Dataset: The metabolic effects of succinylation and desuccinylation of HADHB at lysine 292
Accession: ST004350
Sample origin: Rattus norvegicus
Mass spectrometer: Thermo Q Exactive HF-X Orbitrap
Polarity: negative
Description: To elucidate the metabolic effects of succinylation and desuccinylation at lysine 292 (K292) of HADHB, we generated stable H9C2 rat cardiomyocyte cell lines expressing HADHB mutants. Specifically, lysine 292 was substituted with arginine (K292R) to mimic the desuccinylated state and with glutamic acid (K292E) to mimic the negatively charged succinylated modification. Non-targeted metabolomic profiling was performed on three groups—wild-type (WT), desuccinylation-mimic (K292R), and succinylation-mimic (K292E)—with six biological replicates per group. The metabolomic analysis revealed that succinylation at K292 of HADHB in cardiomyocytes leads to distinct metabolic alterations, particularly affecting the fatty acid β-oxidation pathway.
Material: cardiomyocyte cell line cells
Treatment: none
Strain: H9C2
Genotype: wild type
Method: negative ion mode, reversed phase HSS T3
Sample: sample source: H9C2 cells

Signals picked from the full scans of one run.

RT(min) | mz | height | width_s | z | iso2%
0.75 | 388.7130 | 1.0e7 | 5 | - | -
0.75 | 576.5638 | 9.6e6 | 4 | - | -
0.75 | 214.8360 | 9.1e6 | 5 | - | -
0.75 | 382.7189 | 8.7e6 | 4 | - | -
0.75 | 460.6460 | 8.0e6 | 4 | - | -
0.75 | 578.5605 | 8.0e6 | 4 | - | -
0.75 | 288.7685 | 7.9e6 | 4 | - | -
0.75 | 458.6525 | 7.1e6 | 4 | - | -
0.75 | 484.6693 | 6.9e6 | 6 | - | -
0.75 | 340.7357 | 6.7e6 | 4 | - | -
0.75 | 544.6246 | 6.5e6 | 7 | 1 | 57
0.75 | 518.6026 | 6.4e6 | 3 | - | -
0.75 | 168.8569 | 6.2e6 | 6 | - | -
0.75 | 506.6724 | 6.2e6 | 5 | - | -
0.75 | 400.6913 | 6.1e6 | 4 | - | -
0.76 | 146.0448 | 6.6e7 | 4 | 1 | -
0.76 | 215.0323 | 6.5e7 | 4 | 1 | 32
0.76 | 272.8417 | 3.3e7 | 7 | - | -
0.76 | 330.7998 | 2.3e7 | 7 | - | -
0.76 | 388.7573 | 2.1e7 | 6 | - | -
0.76 | 328.8033 | 1.9e7 | 7 | - | -
0.76 | 418.1096 | 1.7e7 | 4 | 1 | 38
0.76 | 204.0035 | 1.4e7 | 5 | - | -
0.76 | 386.7606 | 1.4e7 | 6 | - | -
0.76 | 390.7564 | 1.4e7 | 6 | - | -
0.79 | 195.0442 | 3.0e7 | 4 | - | -
0.79 | 306.0764 | 1.9e7 | 3 | - | -
0.79 | 191.0183 | 1.4e7 | 3 | - | -
0.79 | 410.7386 | 1.1e7 | 14 | - | -
0.79 | 133.0129 | 8.6e6 | 3 | - | -
0.79 | 185.9927 | 7.5e6 | 3 | - | -
0.79 | 328.0590 | 7.3e6 | 3 | - | -
0.80 | 128.0344 | 2.8e7 | 4 | - | -
0.80 | 350.8048 | 1.2e7 | 15 | - | -
0.80 | 352.8040 | 7.5e6 | 15 | - | -
0.81 | 292.8439 | 3.2e7 | 11 | - | -
0.81 | 290.8475 | 2.5e7 | 15 | - | -
0.81 | 116.0704 | 1.4e7 | 6 | - | -
0.81 | 130.0862 | 1.0e7 | 6 | - | -
0.81 | 348.8061 | 8.8e6 | 15 | - | -
0.82 | 116.9711 | 1.7e8 | 11 | 1 | 35
0.82 | 141.0155 | 1.0e8 | 5 | 1 | -
0.82 | 234.8867 | 2.2e7 | 11 | - | -
0.82 | 232.8895 | 2.2e7 | 11 | - | -
0.82 | 178.9722 | 2.1e7 | 12 | - | -
0.82 | 146.9820 | 1.9e7 | 5 | - | -
0.82 | 314.8918 | 1.8e7 | 6 | - | -
0.82 | 316.8897 | 1.7e7 | 5 | - | -
0.82 | 256.9345 | 1.6e7 | 4 | - | -
0.82 | 174.9302 | 1.4e7 | 11 | - | -
0.82 | 198.9747 | 1.3e7 | 5 | - | -
0.82 | 258.9312 | 1.2e7 | 4 | - | -
0.82 | 236.9308 | 1.1e7 | 12 | - | -
0.82 | 176.9273 | 9.7e6 | 11 | - | -
0.82 | 338.9365 | 9.1e6 | 4 | - | -
0.82 | 372.8506 | 8.8e6 | 6 | - | -
0.82 | 258.9136 | 8.0e6 | 6 | - | -
0.82 | 374.8519 | 7.9e6 | 7 | - | -
0.82 | 223.0186 | 7.7e6 | 4 | - | -
0.82 | 280.9781 | 7.3e6 | 4 | - | -
0.82 | 236.8836 | 6.7e6 | 10 | - | -
0.84 | 89.0234 | 1.4e8 | 6 | 1 | -
0.84 | 294.8417 | 1.6e7 | 15 | - | -
0.84 | 148.9787 | 7.5e6 | 5 | - | -
0.85 | 412.7349 | 8.0e6 | 14 | - | -
0.87 | 94.9892 | 1.0e7 | 13 | - | -
0.94 | 338.9365 | 9.1e6 | 3 | - | -
0.95 | 141.0158 | 1.7e8 | 3 | 1 | -
0.95 | 223.0185 | 2.0e7 | 2 | - | -
0.95 | 114.0551 | 1.4e7 | 4 | - | -
0.95 | 119.0337 | 1.3e7 | 11 | - | -
0.95 | 280.9778 | 1.1e7 | 2 | - | -
0.96 | 237.0913 | 9.6e7 | 3 | 1 | 4
0.96 | 124.0061 | 7.7e7 | 3 | - | -
0.96 | 145.0608 | 4.9e7 | 4 | 1 | -
0.96 | 118.0500 | 2.4e7 | 5 | - | -
0.96 | 139.9837 | 2.3e7 | 3 | - | -
0.96 | 295.0484 | 1.9e7 | 5 | 1 | 43
0.96 | 88.0393 | 1.8e7 | 4 | - | -
0.96 | 181.9652 | 1.0e7 | 7 | - | -
0.96 | 140.0106 | 8.2e6 | 5 | - | -
0.96 | 168.0421 | 6.5e6 | 5 | - | -
0.98 | 146.0448 | 1.6e8 | 4 | 1 | 1
0.98 | 215.0323 | 1.1e8 | 5 | 1 | 31
0.98 | 160.8413 | 5.5e7 | 4 | - | -
0.98 | 162.8382 | 5.4e7 | 4 | - | -
0.98 | 132.0294 | 2.0e7 | 4 | - | -
0.98 | 164.8350 | 1.7e7 | 5 | - | -
0.98 | 102.0551 | 8.6e6 | 4 | - | -
0.98 | 130.0611 | 6.0e6 | 5 | - | -
0.99 | 78.9580 | 1.4e8 | 10 | - | -
0.99 | 418.1098 | 1.8e7 | 6 | 1 | 28
0.99 | 195.0512 | 1.3e7 | 4 | - | -
0.99 | 330.7999 | 1.3e7 | 8 | - | -
0.99 | 204.0034 | 1.1e7 | 4 | - | -
0.99 | 256.0592 | 6.9e6 | 5 | - | -
0.99 | 388.7576 | 6.1e6 | 8 | - | -
1.00 | 94.9241 | 1.5e8 | 8 | - | -
1.00 | 154.9273 | 1.4e8 | 9 | - | -
1.00 | 132.9453 | 1.1e8 | 9 | - | -
1.00 | 156.9245 | 4.4e7 | 9 | - | -
1.00 | 134.9423 | 3.6e7 | 9 | - | -
1.00 | 212.8855 | 3.1e7 | 8 | - | -
1.00 | 274.8872 | 2.3e7 | 10 | - | -
1.00 | 270.8450 | 2.0e7 | 8 | - | -
1.00 | 214.8833 | 2.0e7 | 8 | - | -
1.00 | 332.8439 | 1.6e7 | 9 | - | -
1.00 | 195.8100 | 1.2e7 | 10 | - | -
1.00 | 328.8035 | 1.0e7 | 8 | - | -
1.00 | 334.8410 | 9.3e6 | 9 | - | -
1.00 | 394.8440 | 7.9e6 | 12 | - | -
1.00 | 199.8043 | 7.4e6 | 9 | - | -
1.00 | 248.8622 | 6.9e6 | 7 | - | -
1.00 | 276.8833 | 6.9e6 | 10 | - | -
1.00 | 390.8021 | 6.5e6 | 9 | - | -
1.00 | 110.8976 | 6.4e6 | 8 | - | -
1.00 | 392.8003 | 6.3e6 | 9 | - | -
1.00 | 250.8591 | 6.0e6 | 8 | - | -
1.01 | 272.8418 | 1.8e7 | 8 | - | -
1.05 | 197.8074 | 1.6e7 | 10 | - | -
1.10 | 133.0129 | 4.9e7 | 5 | 1 | -
1.10 | 281.0538 | 1.3e7 | 6 | - | -
1.11 | 216.9275 | 5.6e7 | 11 | - | -
1.11 | 336.8866 | 2.4e7 | 4 | - | -
1.11 | 456.8438 | 1.0e7 | 3 | - | -
1.11 | 434.8644 | 9.9e6 | 4 | - | -
1.11 | 198.9173 | 9.2e6 | 10 | - | -
1.11 | 554.8240 | 6.1e6 | 3 | - | -
1.11 | 259.0219 | 6.0e6 | 5 | - | -
1.13 | 96.9686 | 1.7e9 | 6 | 1 | 1
1.13 | 194.9451 | 1.0e8 | 5 | - | -
1.13 | 314.9044 | 1.5e7 | 9 | - | -
1.13 | 249.0393 | 1.2e7 | 4 | - | -
1.13 | 134.8935 | 8.6e6 | 6 | - | -
1.13 | 273.0378 | 7.7e6 | 5 | - | -
1.13 | 187.0387 | 6.5e6 | 5 | - | -
1.14 | 151.0616 | 6.6e7 | 5 | 1 | 4
1.14 | 302.5328 | 4.1e7 | 3 | - | -
1.14 | 176.9348 | 3.2e7 | 5 | - | -
1.14 | 305.0681 | 3.2e7 | 4 | - | -
1.14 | 148.0426 | 2.1e7 | 4 | - | -
1.14 | 565.0469 | 1.2e7 | 5 | - | -
1.14 | 402.0101 | 1.2e7 | 4 | - | -
1.14 | 184.9853 | 9.1e6 | 4 | - | -
1.14 | 323.0275 | 8.2e6 | 5 | - | -
1.14 | 125.0000 | 7.7e6 | 6 | - | -
1.14 | 386.0335 | 6.6e6 | 4 | - | -
1.15 | 195.0441 | 3.6e8 | 3 | 1 | 2
1.15 | 89.0234 | 3.2e8 | 8 | 1 | 1
1.15 | 306.0756 | 3.0e8 | 4 | 1 | 4
1.15 | 96.9589 | 2.9e8 | 3 | - | -
1.15 | 191.0184 | 1.7e8 | 3 | 1 | -
1.15 | 128.0341 | 1.6e8 | 4 | 1 | -
1.15 | 426.0213 | 1.6e8 | 4 | 1 | 3
1.15 | 180.0658 | 9.7e7 | 4 | 1 | -
1.15 | 346.0544 | 9.5e7 | 3 | 1 | -
1.15 | 112.9363 | 9.1e7 | 3 | - | -
1.15 | 611.1446 | 5.9e7 | 4 | 1 | 14
1.15 | 402.9937 | 5.9e7 | 4 | 1 | 2
1.15 | 199.0365 | 5.8e7 | 3 | 1 | -
1.15 | 606.0754 | 3.3e7 | 4 | 1 | -
1.15 | 540.0510 | 3.2e7 | 3 | 1 | 14
1.15 | 134.0463 | 2.8e7 | 4 | - | -
1.15 | 662.1018 | 2.7e7 | 6 | 1 | -
1.15 | 145.0130 | 2.1e7 | 3 | - | -
1.15 | 404.0520 | 2.0e7 | 3 | - | -
1.15 | 194.0380 | 1.6e7 | 4 | - | -
1.15 | 760.0806 | 1.6e7 | 3 | 1 | -
1.15 | 442.0155 | 1.5e7 | 4 | - | -
1.15 | 87.0078 | 1.5e7 | 16 | - | -
1.15 | 116.9276 | 1.5e7 | 14 | - | -
1.15 | 98.9547 | 1.3e7 | 4 | - | -
1.15 | 505.9887 | 1.3e7 | 7 | - | -
1.15 | 444.0326 | 1.1e7 | 3 | - | -
1.15 | 338.9871 | 1.1e7 | 4 | - | -
1.15 | 272.0886 | 9.8e6 | 4 | - | -
1.15 | 114.9318 | 9.4e6 | 4 | - | -
1.15 | 189.0332 | 9.3e6 | 4 | - | -
1.15 | 278.0435 | 9.3e6 | 3 | - | -
1.15 | 114.0265 | 8.7e6 | 3 | - | -
1.15 | 216.0431 | 8.6e6 | 4 | - | -
1.15 | 111.0074 | 8.3e6 | 4 | - | -
1.15 | 187.0003 | 7.5e6 | 4 | - | -
1.15 | 170.0231 | 6.4e6 | 4 | - | -
1.16 | 266.0224 | 3.9e7 | 5 | - | -
1.16 | 279.0386 | 3.5e7 | 4 | 1 | 35
1.16 | 243.0627 | 8.2e6 | 5 | - | -
1.16 | 328.0592 | 7.9e6 | 5 | - | -
1.18 | 168.0460 | 2.2e8 | 4 | 1 | -
1.18 | 204.0223 | 1.8e7 | 5 | 1 | 39
1.20 | 226.0039 | 1.2e7 | 4 | - | -
1.21 | 130.0862 | 3.7e8 | 7 | 1 | -
1.21 | 137.1301 | 3.2e8 | 5 | 1 | -
1.23 | 94.9241 | 1.4e7 | 9 | - | -
1.23 | 116.0704 | 1.2e7 | 39 | 1 | -
1.23 | 114.0551 | 1.1e7 | 145 | - | -
1.23 | 88.0393 | 1.1e7 | 99 | - | -
1.24 | 188.0451 | 6.7e6 | 6 | - | -
1.31 | 180.0658 | 2.0e7 | 4 | - | -
1.33 | 117.0180 | 1.5e7 | 14 | 1 | -
1.34 | 89.0234 | 7.5e7 | 55 | - | -
1.36 | 305.0528 | 7.1e6 | 4 | 1 | 32
1.36 | 224.1076 | 6.3e6 | 6 | 1 | -
1.36 | 98.0237 | 6.2e6 | 10 | - | -
1.40 | 283.0676 | 8.0e6 | 6 | 1 | -
1.46 | 116.9712 | 9.9e6 | 27 | - | -
1.48 | 178.9722 | 1.4e7 | 24 | - | -
1.48 | 203.0486 | 7.9e6 | 8 | 1 | -
1.49 | 365.1353 | 9.0e6 | 9 | 1 | -
1.50 | 115.0390 | 7.3e7 | 12 | - | -
1.50 | 134.0464 | 1.9e7 | 8 | 1 | -
1.50 | 326.1095 | 1.2e7 | 7 | 1 | -
1.50 | 87.0078 | 1.1e7 | 13 | - | -
1.51 | 302.0649 | 3.8e7 | 8 | 1 | 34
1.61 | 94.9241 | 7.1e6 | 34 | - | -
1.71 | 246.0744 | 1.7e7 | 11 | 1 | -
1.71 | 101.0232 | 1.7e7 | 305 | 1 | -
1.71 | 351.1327 | 1.3e7 | 7 | 1 | -
1.71 | 87.0078 | 1.1e7 | 10 | - | -
1.71 | 147.0438 | 1.0e7 | 7 | 1 | -
1.71 | 262.0475 | 6.4e6 | 10 | 1 | -
1.71 | 224.0266 | 6.2e6 | 10 | 1 | -
1.72 | 164.0710 | 4.0e8 | 9 | 1 | 1
1.72 | 222.0296 | 1.8e7 | 10 | - | -
1.72 | 284.0308 | 1.5e7 | 9 | 1 | -
1.75 | 83.0240 | 6.9e6 | 5 | - | -
1.76 | 293.0536 | 9.3e6 | 8 | 1 | 33
1.81 | 117.0546 | 1.1e7 | 11 | - | -
1.84 | 87.0078 | 1.1e7 | 10 | - | -
1.90 | 141.0157 | 5.2e7 | 173 | 1 | -
1.96 | 276.0606 | 7.6e6 | 9 | - | -
1.97 | 338.0616 | 7.1e6 | 9 | - | -
1.99 | 254.0801 | 1.1e7 | 10 | 1 | 33
2.00 | 218.1029 | 1.8e8 | 9 | 1 | -
2.00 | 316.0800 | 1.2e7 | 9 | 1 | -
2.00 | 300.1069 | 6.6e6 | 9 | 1 | -
2.05 | 87.0077 | 1.0e7 | 4 | - | -
2.11 | 514.2120 | 1.0e7 | 7 | 2 | -
2.15 | 87.0078 | 1.1e7 | 8 | - | -
2.16 | 83.0241 | 6.8e6 | 16 | - | -
2.20 | 290.1167 | 1.3e7 | 9 | 1 | -
2.21 | 266.0715 | 1.6e7 | 7 | 1 | 36
2.21 | 244.0896 | 8.2e6 | 6 | 1 | 31
2.21 | 417.2348 | 6.9e6 | 5 | 1 | -
2.22 | 208.1138 | 2.8e8 | 7 | 1 | 1
2.22 | 207.1070 | 2.3e7 | 6 | - | -
2.22 | 328.0724 | 1.0e7 | 7 | 1 | -
2.22 | 439.2149 | 8.5e6 | 5 | 1 | -
2.22 | 306.0921 | 8.4e6 | 7 | 1 | -
2.24 | 434.1844 | 9.5e6 | 5 | 1 | -
2.24 | 116.0496 | 6.9e6 | 6 | - | -
2.24 | 412.2028 | 6.6e6 | 5 | 1 | -
2.25 | 203.0822 | 1.8e8 | 7 | 1 | 1
2.25 | 89.0234 | 5.6e7 | 4 | - | -
2.25 | 261.0404 | 9.8e6 | 7 | 1 | 29
2.25 | 323.0406 | 6.2e6 | 7 | - | -
2.26 | 285.0851 | 7.0e6 | 7 | 1 | -
2.31 | 117.0546 | 1.6e7 | 13 | - | -
2.34 | 198.0319 | 1.9e8 | 5 | 1 | 34
2.34 | 255.9909 | 8.8e6 | 6 | 1 | 60
2.34 | 317.9920 | 6.1e6 | 6 | - | -
2.35 | 280.0349 | 9.9e6 | 7 | 1 | 35
2.36 | 89.0234 | 5.6e7 | 27 | - | -
2.36 | 87.0078 | 1.1e7 | 15 | - | -
2.37 | 181.0497 | 7.6e6 | 10 | 1 | -
2.38 | 492.6990 | 2.3e7 | 6 | 2 | -
2.43 | 449.1840 | 2.2e7 | 6 | 2 | -
2.48 | 219.5625 | 6.0e6 | 6 | 2 | -
2.50 | 167.0194 | 1.1e7 | 7 | - | -
2.57 | 87.0078 | 1.1e7 | 11 | - | -
2.58 | 129.0547 | 3.8e8 | 18 | 1 | 1
2.67 | 332.0595 | 2.9e7 | 5 | 1 | 37
2.67 | 356.1018 | 2.3e7 | 5 | 1 | 5
2.67 | 296.0820 | 7.6e6 | 5 | 1 | -
2.69 | 134.0464 | 3.7e7 | 5 | 1 | -
2.76 | 771.3152 | 9.4e6 | 7 | 1 | 12
2.77 | 165.0179 | 8.7e6 | 13 | 1 | -
2.80 | 89.0234 | 5.3e7 | 22 | - | -
2.80 | 88.0393 | 7.1e6 | 7 | 1 | -
3.01 | 87.0078 | 1.2e7 | 50 | - | -
3.04 | 88.0393 | 7.0e6 | 4 | 1 | -
3.06 | 87.0440 | 7.3e6 | 7 | 1 | -
3.15 | 89.0234 | 5.2e7 | 22 | - | -
3.17 | 231.0692 | 3.5e7 | 9 | 1 | 4
3.21 | 78.9580 | 1.7e7 | 66 | - | -
3.26 | 438.6668 | 7.9e6 | 7 | 2 | -
3.30 | 131.0705 | 3.3e7 | 10 | - | -
3.35 | 209.0451 | 8.0e6 | 7 | 1 | -
3.36 | 186.1126 | 1.3e7 | 6 | 1 | -
3.43 | 274.1114 | 6.4e7 | 6 | 1 | 3
3.43 | 196.1339 | 1.2e7 | 5 | 1 | -
3.43 | 296.0930 | 9.1e6 | 5 | 1 | -
3.45 | 121.0284 | 3.9e7 | 7 | 1 | -
3.45 | 88.0393 | 6.8e6 | 9 | - | -
3.55 | 171.0654 | 8.4e6 | 8 | 1 | -
3.56 | 307.1118 | 9.0e7 | 9 | 1 | 4
3.56 | 229.1338 | 2.1e7 | 10 | 1 | -
3.56 | 351.1009 | 6.8e6 | 10 | 1 | -
3.58 | 89.0234 | 5.0e7 | 9 | - | -
3.59 | 173.0815 | 1.4e7 | 8 | 1 | -
3.59 | 88.0393 | 6.5e6 | 7 | 1 | -
3.65 | 143.0700 | 7.0e6 | 58 | - | -
3.69 | 89.0234 | 4.9e7 | 14 | - | -
3.69 | 159.1015 | 2.0e7 | 6 | 1 | -
3.69 | 88.0393 | 6.8e6 | 10 | - | -
3.73 | 151.0387 | 1.1e7 | 6 | 1 | -
3.81 | 137.0233 | 3.5e7 | 10 | 1 | 1
3.84 | 87.0078 | 1.1e7 | 8 | - | -
3.85 | 573.2715 | 1.3e7 | 6 | 1 | 9
3.88 | 87.0078 | 1.2e7 | 22 | - | -
3.97 | 101.0597 | 6.0e6 | 7 | 1 | -
4.01 | 353.0478 | 5.5e7 | 11 | 1 | 4
4.01 | 157.0860 | 1.9e7 | 20 | 1 | -
4.04 | 297.1347 | 6.1e6 | 7 | 1 | -
4.07 | 880.8731 | 9.0e6 | 4 | 2 | -
4.10 | 235.0002 | 3.0e8 | 7 | 1 | 8
4.10 | 278.9889 | 1.9e8 | 6 | 1 | 9
4.10 | 150.0009 | 2.3e7 | 7 | - | -
4.10 | 232.9840 | 2.1e7 | 6 | - | -
4.10 | 174.9964 | 1.4e7 | 7 | - | -
4.13 | 241.0716 | 6.5e7 | 5 | 1 | -
4.13 | 227.0568 | 6.5e6 | 4 | - | -
4.14 | 165.0397 | 1.5e8 | 5 | - | -
4.14 | 225.0615 | 9.9e7 | 4 | - | -
4.14 | 149.0089 | 1.6e7 | 5 | - | -
4.14 | 166.0394 | 1.3e7 | 5 | 1 | -
4.14 | 226.0613 | 1.2e7 | 5 | - | -
4.14 | 167.0368 | 9.5e6 | 4 | - | -
4.14 | 201.0169 | 7.4e6 | 5 | - | -
4.15 | 187.0964 | 1.9e8 | 5 | 1 | 1
4.15 | 209.0791 | 1.5e7 | 5 | 1 | -
4.15 | 125.0960 | 7.5e6 | 6 | - | -
4.17 | 331.1328 | 2.2e7 | 6 | 1 | -
4.17 | 183.1021 | 1.0e7 | 7 | 1 | -
4.17 | 292.1082 | 8.7e6 | 5 | 1 | -
4.19 | 126.0599 | 2.3e9 | 7 | 1 | -
4.19 | 275.1105 | 4.2e7 | 5 | 1 | -
4.19 | 184.0180 | 1.1e7 | 7 | 1 | 35
4.20 | 125.0533 | 1.0e8 | 6 | - | -
4.20 | 208.0636 | 2.8e7 | 9 | 1 | -
4.20 | 454.1095 | 1.0e7 | 7 | 1 | -
4.20 | 246.0189 | 7.7e6 | 7 | - | -
4.22 | 89.0234 | 5.3e7 | 10 | - | -
4.22 | 270.0787 | 1.0e7 | 4 | 1 | -
4.23 | 121.0284 | 2.6e8 | 6 | 1 | -
4.25 | 87.0078 | 1.1e7 | 4 | - | -
4.28 | 145.0861 | 7.6e6 | 6 | 1 | -
4.28 | 173.1170 | 7.1e6 | 5 | - | -
4.30 | 155.0703 | 6.1e6 | 6 | - | -
4.32 | 223.0278 | 2.2e7 | 5 | - | -
4.32 | 241.0375 | 8.8e6 | 5 | 1 | 10
4.38 | 182.9880 | 4.6e7 | 24 | - | -
4.38 | 356.1265 | 9.0e6 | 10 | 1 | -
4.39 | 89.0234 | 4.8e7 | 7 | - | -
4.39 | 112.9846 | 3.0e7 | 27 | - | -
4.40 | 151.0387 | 7.7e6 | 6 | 1 | -
4.43 | 329.1908 | 1.6e7 | 4 | 1 | -
4.43 | 183.1022 | 1.3e7 | 7 | 1 | -
4.45 | 78.9583 | 1.3e7 | 4 | - | -
4.47 | 506.6909 | 6.5e6 | 5 | 2 | -
4.49 | 89.0234 | 5.1e7 | 3 | 1 | -
4.49 | 78.9580 | 1.4e7 | 8 | - | -
4.50 | 221.0808 | 1.3e7 | 5 | 1 | -
4.50 | 207.1054 | 6.0e6 | 5 | - | -
4.54 | 87.0078 | 1.2e7 | 19 | - | -
4.57 | 150.0009 | 1.9e9 | 5 | 1 | 4
4.57 | 138.0187 | 9.6e7 | 5 | 1 | -
4.57 | 232.0041 | 1.1e7 | 5 | - | -
4.58 | 223.0276 | 3.8e7 | 4 | - | -
4.59 | 241.0375 | 1.4e7 | 4 | 1 | 11
4.63 | 183.1023 | 1.6e7 | 6 | 1 | -
4.63 | 159.1015 | 6.8e6 | 5 | - | -
4.65 | 317.0146 | 8.6e6 | 13 | 1 | -
4.65 | 225.1123 | 8.5e6 | 4 | 1 | -
4.66 | 201.1130 | 1.5e7 | 5 | 1 | -
4.66 | 189.1126 | 6.5e6 | 13 | - | -
4.69 | 302.1434 | 6.5e6 | 5 | 1 | -
4.70 | 192.0485 | 5.1e7 | 6 | 1 | 5
4.70 | 289.1006 | 1.1e7 | 6 | 1 | -
4.70 | 87.0078 | 1.1e7 | 6 | - | -
4.72 | 171.1015 | 2.5e8 | 11 | 1 | 1
4.72 | 333.0917 | 4.3e7 | 6 | 1 | 4
4.72 | 137.0345 | 7.5e6 | 5 | - | -
4.72 | 253.1048 | 7.3e6 | 10 | 1 | -
4.81 | 470.1406 | 2.5e7 | 4 | 1 | 10
4.81 | 228.1596 | 1.6e7 | 4 | 1 | -
4.83 | 173.1169 | 1.6e7 | 5 | 1 | -
4.85 | 365.1166 | 1.0e7 | 5 | 1 | -
4.87 | 126.1443 | 4.2e8 | 4 | 1 | 1
4.87 | 125.1382 | 7.5e7 | 5 | - | -
4.87 | 208.1476 | 8.2e6 | 5 | 1 | -
4.88 | 124.1320 | 6.1e6 | 5 | - | -
4.89 | 89.0234 | 4.5e7 | 7 | - | -
4.90 | 149.0597 | 1.2e7 | 5 | 1 | -
4.91 | 183.0039 | 9.2e7 | 7 | 1 | 1
4.91 | 115.0754 | 2.7e7 | 5 | 1 | -
4.91 | 135.0441 | 8.5e6 | 8 | 1 | -
5.00 | 89.0234 | 4.8e7 | 6 | - | -
5.01 | 197.1180 | 4.4e7 | 8 | 1 | 2
5.01 | 125.0961 | 6.2e6 | 5 | 1 | -
